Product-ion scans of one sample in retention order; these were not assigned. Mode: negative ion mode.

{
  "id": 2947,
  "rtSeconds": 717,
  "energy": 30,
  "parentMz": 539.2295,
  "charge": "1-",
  "mass_to_charge": [81.869, 85.097, 96.960, 102.889, 138.179, 387.695, 462.499, 471.242, 493.224, 494.228, 512.297],
  "y": [37, 39, 477, 37, 44, 47, 49, 560, 999, 51, 45]
}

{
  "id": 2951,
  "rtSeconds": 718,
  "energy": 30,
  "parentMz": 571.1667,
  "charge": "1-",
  "mass_to_charge": [61.988, 79.957, 96.960, 115.920, 116.928, 152.895, 180.066, 180.891, 491.209, 525.161, 526.166, 543.172, 571.167],
  "y": [21, 39, 84, 27, 123, 164, 33, 156, 28, 999, 96, 67, 264]
}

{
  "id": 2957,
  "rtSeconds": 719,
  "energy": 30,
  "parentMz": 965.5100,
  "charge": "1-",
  "mass_to_charge": [68.028, 96.960, 169.951, 240.859, 246.068, 276.044, 287.037, 287.716, 395.880, 471.241, 472.244, 493.223, 542.755, 608.593, 772.705, 965.508],
  "y": [157, 451, 23, 27, 27, 23, 24, 24, 25, 999, 281, 132, 35, 27, 35, 701]
}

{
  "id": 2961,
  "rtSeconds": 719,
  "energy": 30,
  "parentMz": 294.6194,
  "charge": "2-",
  "mass_to_charge": [58.698, 68.102, 79.957, 80.077, 96.960, 97.441, 105.694, 133.704, 149.061, 165.055, 176.424, 213.302, 229.017, 229.727, 294.619, 318.172, 360.221, 361.224],
  "y": [11, 78, 302, 13, 14, 36, 12, 11, 83, 16, 13, 11, 112, 11, 999, 18, 327, 60]
}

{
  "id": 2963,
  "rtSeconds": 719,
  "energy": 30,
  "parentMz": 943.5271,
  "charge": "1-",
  "mass_to_charge": [96.960, 471.242, 472.245, 551.198],
  "y": [175, 999, 153, 21]
}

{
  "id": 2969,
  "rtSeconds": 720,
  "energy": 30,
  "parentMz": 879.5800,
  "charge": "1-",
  "mass_to_charge": [67.999, 96.960, 471.242, 472.245],
  "y": [44, 189, 999, 187]
}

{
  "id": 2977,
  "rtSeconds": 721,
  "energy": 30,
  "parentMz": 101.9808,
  "mass_to_charge": [63.582, 63.667, 97.440],
  "y": [697, 860, 999]
}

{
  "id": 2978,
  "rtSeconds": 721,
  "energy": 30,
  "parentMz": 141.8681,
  "mass_to_charge": [123.729, 141.867],
  "y": [649, 999]
}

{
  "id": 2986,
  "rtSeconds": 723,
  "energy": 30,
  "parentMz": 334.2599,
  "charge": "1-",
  "mass_to_charge": [243.736, 249.313, 283.998],
  "y": [857, 818, 999]
}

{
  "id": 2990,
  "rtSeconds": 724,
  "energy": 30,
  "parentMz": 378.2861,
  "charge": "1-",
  "mass_to_charge": [57.029, 87.037, 103.098, 107.960, 126.931, 171.068],
  "y": [731, 977, 840, 999, 872, 920]
}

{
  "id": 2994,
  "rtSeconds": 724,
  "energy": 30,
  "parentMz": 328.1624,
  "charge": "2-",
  "mass_to_charge": [59.014, 68.420, 68.424, 71.014, 75.009, 85.029, 87.008, 96.960, 97.438, 113.024, 171.103, 328.162, 463.289, 464.293, 481.298, 482.303, 535.314, 581.315],
  "y": [32, 45, 39, 36, 224, 108, 34, 77, 39, 44, 32, 999, 113, 46, 273, 48, 32, 56]
}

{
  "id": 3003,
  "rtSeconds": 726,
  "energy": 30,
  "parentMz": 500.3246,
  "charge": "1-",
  "mass_to_charge": [61.988, 96.960, 153.917, 355.007],
  "y": [999, 107, 33, 36]
}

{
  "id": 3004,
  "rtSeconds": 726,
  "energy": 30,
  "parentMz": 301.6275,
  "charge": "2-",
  "mass_to_charge": [70.620, 79.957, 80.965, 81.953, 100.859, 163.076, 199.100, 243.033, 245.474, 301.627, 360.221, 361.225, 482.980, 523.298, 535.049],
  "y": [16, 641, 35, 16, 13, 32, 15, 43, 13, 999, 462, 84, 15, 35, 13]
}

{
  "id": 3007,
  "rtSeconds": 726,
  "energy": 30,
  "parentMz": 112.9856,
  "mass_to_charge": [52.655, 53.120, 61.469, 70.317, 90.367],
  "y": [595, 645, 650, 999, 624]
}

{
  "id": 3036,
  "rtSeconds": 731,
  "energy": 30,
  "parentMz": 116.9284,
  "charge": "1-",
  "mass_to_charge": [52.071, 52.252, 83.025, 85.482, 93.575, 114.058],
  "y": [830, 758, 830, 999, 890, 870]
}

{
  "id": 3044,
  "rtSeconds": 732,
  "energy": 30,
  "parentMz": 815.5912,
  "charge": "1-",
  "mass_to_charge": [407.280, 408.283],
  "y": [999, 145]
}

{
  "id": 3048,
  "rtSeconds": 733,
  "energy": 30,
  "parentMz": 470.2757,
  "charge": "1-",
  "mass_to_charge": [61.988],
  "y": [999]
}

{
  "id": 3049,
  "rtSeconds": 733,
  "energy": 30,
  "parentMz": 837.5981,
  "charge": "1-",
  "mass_to_charge": [93.065, 343.263, 363.292, 407.280, 408.283, 429.261, 837.598],
  "y": [62, 22, 21, 627, 95, 74, 999]
}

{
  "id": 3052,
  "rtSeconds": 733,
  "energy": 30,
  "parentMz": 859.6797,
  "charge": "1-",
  "mass_to_charge": [407.280, 408.283, 451.215, 859.677],
  "y": [999, 147, 55, 46]
}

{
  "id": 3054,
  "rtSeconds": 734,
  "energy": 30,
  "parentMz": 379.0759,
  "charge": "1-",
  "mass_to_charge": [67.901, 67.905, 171.025, 175.036, 191.031, 195.043, 199.020, 215.049, 219.026, 220.029, 239.032, 259.038, 279.045, 299.051, 319.057, 339.062, 359.071, 379.076],
  "y": [174, 140, 106, 115, 93, 147, 277, 67, 999, 58, 486, 831, 592, 519, 513, 216, 68, 411]
}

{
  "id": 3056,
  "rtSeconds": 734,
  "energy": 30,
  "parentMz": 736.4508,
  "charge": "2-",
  "mass_to_charge": [328.162, 328.663, 329.164, 407.278, 481.299, 581.317, 657.333],
  "y": [999, 356, 101, 76, 108, 25, 23]
}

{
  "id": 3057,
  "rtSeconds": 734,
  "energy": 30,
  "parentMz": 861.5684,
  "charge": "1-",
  "mass_to_charge": [96.960, 453.231, 454.234],
  "y": [315, 999, 166]
}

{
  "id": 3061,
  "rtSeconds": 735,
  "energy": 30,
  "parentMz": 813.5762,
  "mass_to_charge": [361.275, 405.264, 405.320, 406.269, 407.280, 408.284, 813.575],
  "y": [26, 999, 21, 154, 305, 49, 63]
}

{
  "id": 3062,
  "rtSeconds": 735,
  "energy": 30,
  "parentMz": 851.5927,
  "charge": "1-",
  "mass_to_charge": [67.962, 67.966, 147.082, 286.130, 302.302, 407.280, 443.256, 443.319, 444.261, 772.767],
  "y": [203, 52, 35, 34, 36, 283, 999, 41, 220, 34]
}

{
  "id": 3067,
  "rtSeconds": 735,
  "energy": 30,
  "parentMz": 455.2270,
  "mass_to_charge": [96.960, 98.956, 407.280, 408.284, 409.286, 410.289, 455.233],
  "y": [68, 83, 91, 87, 999, 44, 210]
}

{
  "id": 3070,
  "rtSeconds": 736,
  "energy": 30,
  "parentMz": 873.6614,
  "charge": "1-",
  "mass_to_charge": [73.029, 96.960, 407.277, 435.311, 436.314, 447.309, 465.238, 465.321, 466.325],
  "y": [26, 52, 28, 189, 31, 44, 28, 999, 192]
}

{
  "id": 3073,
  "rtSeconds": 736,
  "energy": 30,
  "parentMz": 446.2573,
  "mass_to_charge": [219.239, 222.834, 408.285, 436.036, 446.255],
  "y": [169, 171, 540, 181, 999]
}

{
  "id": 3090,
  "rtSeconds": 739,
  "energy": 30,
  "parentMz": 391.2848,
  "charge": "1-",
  "mass_to_charge": [391.178, 391.285, 391.368, 391.391],
  "y": [6, 999, 5, 6]
}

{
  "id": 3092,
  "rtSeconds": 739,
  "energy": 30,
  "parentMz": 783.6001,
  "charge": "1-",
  "mass_to_charge": [391.285, 392.288, 409.295, 783.600],
  "y": [999, 118, 42, 41]
}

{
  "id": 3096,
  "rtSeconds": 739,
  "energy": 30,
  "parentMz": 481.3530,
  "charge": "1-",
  "mass_to_charge": [68.003, 68.007, 69.932, 89.024, 96.960, 152.996, 437.295],
  "y": [232, 999, 127, 643, 248, 226, 150]
}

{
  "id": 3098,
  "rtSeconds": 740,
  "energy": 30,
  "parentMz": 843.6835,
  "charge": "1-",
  "mass_to_charge": [391.285, 392.288, 409.296, 843.683],
  "y": [999, 154, 61, 92]
}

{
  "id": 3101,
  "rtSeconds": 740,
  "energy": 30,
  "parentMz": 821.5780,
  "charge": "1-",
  "mass_to_charge": [61.988, 62.058, 68.046, 68.051, 93.057, 195.889, 201.084, 211.984, 249.984, 289.215, 363.295, 391.285, 392.289, 397.986, 407.280, 408.284, 429.259, 821.578],
  "y": [27, 16, 44, 69, 17, 18, 16, 17, 22, 18, 18, 215, 31, 20, 599, 80, 89, 999]
}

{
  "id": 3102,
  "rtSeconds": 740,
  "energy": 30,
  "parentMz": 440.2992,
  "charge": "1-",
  "mass_to_charge": [61.988, 67.992, 392.289, 393.291, 394.242, 394.294, 395.297, 412.305],
  "y": [26, 110, 239, 107, 38, 999, 39, 65]
}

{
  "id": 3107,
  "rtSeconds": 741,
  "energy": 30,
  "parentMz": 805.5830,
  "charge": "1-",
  "mass_to_charge": [67.946, 68.043, 76.926, 92.031, 106.954, 291.228, 391.286, 470.699, 748.138, 768.868, 805.577],
  "y": [993, 136, 114, 121, 146, 130, 871, 149, 177, 139, 999]
}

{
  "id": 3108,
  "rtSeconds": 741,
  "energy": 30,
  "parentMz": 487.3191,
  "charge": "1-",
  "mass_to_charge": [61.988, 62.908, 224.137, 487.320],
  "y": [517, 106, 112, 999]
}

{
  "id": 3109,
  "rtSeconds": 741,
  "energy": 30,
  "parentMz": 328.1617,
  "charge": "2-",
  "mass_to_charge": [68.016, 75.009, 85.030, 95.014, 96.960, 97.439, 113.024, 154.105, 158.680, 200.489, 218.423, 328.162, 382.208, 481.299, 482.302, 551.008, 581.315, 582.314],
  "y": [152, 250, 138, 27, 391, 76, 39, 23, 23, 21, 20, 999, 22, 160, 67, 22, 47, 28]
}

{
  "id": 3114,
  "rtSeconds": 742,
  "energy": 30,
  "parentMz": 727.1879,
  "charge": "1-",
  "mass_to_charge": [287.097, 403.465, 560.183, 669.414],
  "y": [738, 730, 838, 999]
}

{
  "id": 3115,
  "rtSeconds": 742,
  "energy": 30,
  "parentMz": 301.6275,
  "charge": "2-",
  "mass_to_charge": [61.702, 67.838, 79.957, 97.441, 137.762, 139.055, 142.526, 163.076, 243.031, 301.627, 360.221, 361.224, 369.541, 569.443],
  "y": [13, 134, 456, 69, 14, 13, 17, 22, 20, 999, 361, 70, 16, 16]
}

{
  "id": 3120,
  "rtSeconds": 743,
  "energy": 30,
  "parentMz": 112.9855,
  "mass_to_charge": [52.132, 68.414, 70.320, 72.364, 76.675, 100.976, 104.909],
  "y": [792, 729, 999, 773, 738, 781, 805]
}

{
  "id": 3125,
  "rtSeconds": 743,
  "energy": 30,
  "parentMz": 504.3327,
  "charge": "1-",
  "mass_to_charge": [56.039, 57.893, 61.988, 73.047, 74.025, 80.078, 83.872, 121.029, 127.869, 150.197, 179.883, 287.305, 417.101, 504.333],
  "y": [55, 6, 12, 6, 141, 6, 6, 84, 7, 6, 7, 8, 9, 999]
}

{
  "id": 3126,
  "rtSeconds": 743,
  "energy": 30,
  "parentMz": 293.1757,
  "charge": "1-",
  "mass_to_charge": [71.014, 192.116, 220.147, 221.155, 222.158, 236.105, 237.109, 293.176],
  "y": [84, 32, 351, 999, 52, 946, 48, 294]
}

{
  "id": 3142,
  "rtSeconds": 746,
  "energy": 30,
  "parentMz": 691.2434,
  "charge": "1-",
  "mass_to_charge": [68.034, 162.082, 193.773, 255.233, 333.071, 343.075, 425.080, 430.161, 432.173, 458.157, 476.164, 477.169, 520.154, 521.153, 625.206, 645.238, 646.235, 691.241],
  "y": [339, 53, 52, 74, 53, 800, 230, 66, 144, 115, 546, 61, 290, 60, 70, 999, 145, 371]
}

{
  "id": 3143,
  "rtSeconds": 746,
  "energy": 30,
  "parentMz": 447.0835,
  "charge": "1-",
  "mass_to_charge": [58.905, 74.025, 79.659, 97.440, 114.526, 168.323],
  "y": [153, 251, 175, 999, 174, 163]
}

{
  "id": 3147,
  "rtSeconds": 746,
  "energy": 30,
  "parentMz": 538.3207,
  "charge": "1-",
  "mass_to_charge": [61.988, 67.915, 79.957, 98.069, 156.140, 407.000, 459.721, 538.321],
  "y": [35, 186, 29, 22, 22, 25, 25, 999]
}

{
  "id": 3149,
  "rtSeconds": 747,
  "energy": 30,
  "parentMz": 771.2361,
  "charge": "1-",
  "mass_to_charge": [68.045, 143.002, 449.415, 604.020],
  "y": [999, 200, 188, 212]
}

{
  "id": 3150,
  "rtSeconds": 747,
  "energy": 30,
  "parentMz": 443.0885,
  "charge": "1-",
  "mass_to_charge": [199.037, 215.031, 219.043, 223.020, 235.037, 239.048, 243.026, 253.135, 263.032, 283.038, 303.045, 323.051, 343.057, 363.064, 383.069, 403.077, 423.081, 443.088],
  "y": [202, 165, 376, 132, 72, 142, 999, 136, 726, 668, 678, 959, 644, 417, 344, 135, 144, 781]
}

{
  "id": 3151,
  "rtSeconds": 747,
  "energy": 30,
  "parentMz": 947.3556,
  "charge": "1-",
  "mass_to_charge": [70.622, 91.836, 100.609, 110.372, 115.312, 175.580, 457.211, 873.742],
  "y": [912, 800, 827, 934, 808, 999, 957, 975]
}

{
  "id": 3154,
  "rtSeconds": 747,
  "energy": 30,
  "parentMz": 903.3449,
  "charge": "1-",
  "mass_to_charge": [84.987, 87.916, 158.984, 180.862, 540.630, 772.793],
  "y": [572, 539, 593, 599, 658, 999]
}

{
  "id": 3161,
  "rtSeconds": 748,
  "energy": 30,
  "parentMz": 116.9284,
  "mass_to_charge": [68.110, 75.620, 82.683, 85.870, 97.436, 97.443],
  "y": [999, 165, 151, 152, 299, 310]
}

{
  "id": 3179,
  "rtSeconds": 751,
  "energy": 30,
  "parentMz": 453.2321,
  "mass_to_charge": [96.960, 407.280, 408.283, 453.231],
  "y": [96, 999, 104, 204]
}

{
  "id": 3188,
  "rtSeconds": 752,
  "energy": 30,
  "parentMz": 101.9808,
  "mass_to_charge": [54.307, 67.957, 97.442],
  "y": [115, 999, 343]
}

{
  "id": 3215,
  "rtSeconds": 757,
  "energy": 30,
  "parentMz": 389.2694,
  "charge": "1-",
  "mass_to_charge": [389.165, 389.186, 389.270, 389.375],
  "y": [8, 6, 999, 7]
}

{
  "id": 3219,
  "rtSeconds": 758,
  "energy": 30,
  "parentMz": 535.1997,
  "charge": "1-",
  "mass_to_charge": [51.918, 117.080, 327.110, 389.270, 445.205, 446.206, 467.318, 489.194, 490.199, 535.201],
  "y": [39, 33, 41, 58, 999, 57, 65, 664, 73, 312]
}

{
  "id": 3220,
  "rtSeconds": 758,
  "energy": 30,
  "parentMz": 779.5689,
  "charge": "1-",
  "mass_to_charge": [68.030, 389.270, 390.272, 407.281, 772.733],
  "y": [123, 999, 107, 33, 39]
}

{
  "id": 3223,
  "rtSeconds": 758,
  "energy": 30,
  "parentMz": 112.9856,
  "mass_to_charge": [50.437, 61.138, 70.320, 76.221, 79.545],
  "y": [501, 447, 999, 525, 432]
}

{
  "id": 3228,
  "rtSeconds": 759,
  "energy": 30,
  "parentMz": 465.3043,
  "mass_to_charge": [61.988, 68.074, 84.009, 96.960, 112.908, 122.979, 233.825, 322.960, 362.135, 380.142, 401.307, 421.295, 465.309],
  "y": [13, 75, 189, 527, 12, 11, 13, 13, 19, 14, 38, 15, 999]
}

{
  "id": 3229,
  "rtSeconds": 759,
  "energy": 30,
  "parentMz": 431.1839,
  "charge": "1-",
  "mass_to_charge": [51.927, 60.946, 64.942, 68.086, 86.067, 149.000, 355.167, 385.178, 402.682, 431.184],
  "y": [51, 49, 51, 237, 57, 72, 230, 178, 74, 999]
}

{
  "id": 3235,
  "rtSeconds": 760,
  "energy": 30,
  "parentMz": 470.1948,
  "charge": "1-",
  "mass_to_charge": [61.988, 67.958, 78.870, 84.009, 92.065, 94.949, 96.929, 96.960, 135.823, 355.168, 360.140, 385.177, 386.943],
  "y": [205, 443, 54, 999, 60, 61, 76, 69, 62, 160, 78, 130, 159]
}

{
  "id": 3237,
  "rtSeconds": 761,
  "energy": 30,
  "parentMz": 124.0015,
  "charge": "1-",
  "mass_to_charge": [54.467, 62.196, 62.209, 65.835, 83.949],
  "y": [903, 999, 921, 997, 908]
}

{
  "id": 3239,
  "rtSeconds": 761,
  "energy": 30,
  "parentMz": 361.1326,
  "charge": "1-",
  "mass_to_charge": [58.992, 86.944, 96.056, 136.981, 180.970, 223.174, 269.321, 277.039, 303.718, 343.124, 345.101, 359.117, 361.132],
  "y": [7, 8, 8, 10, 10, 7, 7, 19, 7, 17, 23, 11, 999]
}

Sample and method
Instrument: Thermo Scientific Q Exactive Plus
